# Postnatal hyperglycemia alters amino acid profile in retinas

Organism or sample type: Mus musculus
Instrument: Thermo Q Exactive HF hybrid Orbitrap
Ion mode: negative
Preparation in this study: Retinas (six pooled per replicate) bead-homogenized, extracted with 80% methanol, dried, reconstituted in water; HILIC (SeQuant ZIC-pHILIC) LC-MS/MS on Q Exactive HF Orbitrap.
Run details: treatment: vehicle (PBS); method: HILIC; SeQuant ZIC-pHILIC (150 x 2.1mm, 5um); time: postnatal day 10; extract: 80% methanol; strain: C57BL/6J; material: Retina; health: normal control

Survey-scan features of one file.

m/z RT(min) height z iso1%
263.022 6.90 2.4e4 - -
140.070 6.90 1.9e4 - -
300.110 6.92 1.0e5 - -
350.109 6.92 8.0e4 - -
309.025 6.92 4.5e4 - -
111.008 6.92 2.6e4 - -
185.154 6.92 2.1e4 - -
184.060 6.92 1.8e4 - -
146.045 6.94 5.6e4 - -
218.103 6.94 3.1e4 - -
280.993 6.94 2.6e4 - -
134.022 6.94 2.1e4 - -
203.103 6.97 3.2e4 - -
609.093 6.99 5.3e4 - -
225.062 6.99 5.3e4 - -
279.340 6.99 3.5e4 - -
258.079 6.99 3.2e4 - -
318.081 6.99 3.1e4 - -
701.168 6.99 3.1e4 - -
329.036 7.01 1.1e5 - -
346.119 7.01 9.8e4 - -
188.060 7.01 8.8e4 - -
90.010 7.01 7.4e4 - -
162.022 7.01 7.0e4 - -
294.048 7.01 5.8e4 - -
192.997 7.01 4.8e4 - -
223.963 7.01 4.4e4 - -
504.139 7.01 4.3e4 - -
135.065 7.01 4.1e4 - -
328.040 7.01 3.6e4 - -
133.885 7.01 3.2e4 - -
254.989 7.01 2.8e4 - -
353.544 7.01 2.7e4 - -
129.018 7.03 1.0e5 - -
88.792 7.03 5.2e4 - -
187.086 7.03 4.1e4 - -
186.996 7.03 3.5e4 - -
226.266 7.03 3.4e4 - -
88.386 7.03 3.1e4 - -
88.791 7.03 2.9e4 - -
115.442 7.03 2.4e4 - -
223.039 7.05 1.3e5 - -
115.020 7.05 9.5e4 - -
211.008 7.05 6.2e4 - -
137.037 7.05 3.5e4 - -
226.269 7.05 2.0e4 - -
238.038 7.05 2.0e4 - -
287.989 7.07 1.4e5 - -
308.996 7.07 7.9e4 - -
222.858 7.07 7.8e4 - -
353.540 7.07 4.2e4 - -
905.049 7.07 3.8e4 - -
628.505 7.07 3.3e4 - -
157.130 7.07 3.3e4 - -
88.385 7.07 3.0e4 - -
366.963 7.07 3.0e4 - -
217.034 7.07 2.9e4 - -
78.293 7.07 2.2e4 - -
226.083 7.10 1.2e5 - -
179.055 7.10 1.1e5 - -
235.082 7.10 1.1e5 - -
133.051 7.10 7.4e4 - -
267.109 7.10 6.9e4 - -
88.792 7.10 6.8e4 - -
289.985 7.10 6.3e4 - -
290.982 7.10 5.8e4 - -
89.254 7.10 5.5e4 - -
124.000 7.10 5.3e4 - -
108.019 7.10 5.0e4 - -
133.030 7.10 4.8e4 - -
187.087 7.10 4.5e4 - -
628.515 7.10 4.3e4 - -
94.996 7.10 3.5e4 - -
99.007 7.10 3.4e4 - -
461.765 7.10 3.4e4 - -
216.088 7.10 3.1e4 - -
248.973 7.10 3.0e4 - -
144.029 7.10 2.9e4 - -
276.931 7.10 2.4e4 - -
131.035 7.12 1.1e5 - -
219.013 7.12 9.0e4 - -
120.055 7.12 8.8e4 - -
121.051 7.12 7.0e4 - -
147.066 7.12 6.9e4 - -
105.044 7.12 5.8e4 - -
269.979 7.12 5.8e4 - -
473.054 7.12 5.7e4 - -
222.860 7.12 5.6e4 - -
173.082 7.12 4.7e4 - -
162.066 7.12 4.3e4 - -
281.248 7.12 3.2e4 - -
154.061 7.12 3.1e4 - -
100.564 7.12 3.1e4 - -
162.077 7.12 2.8e4 - -
233.154 7.12 2.5e4 - -
168.049 7.12 1.9e4 - -
204.087 7.14 1.4e5 - -
146.045 7.14 1.2e5 - -
129.018 7.14 9.8e4 - -
201.057 7.14 9.4e4 - -
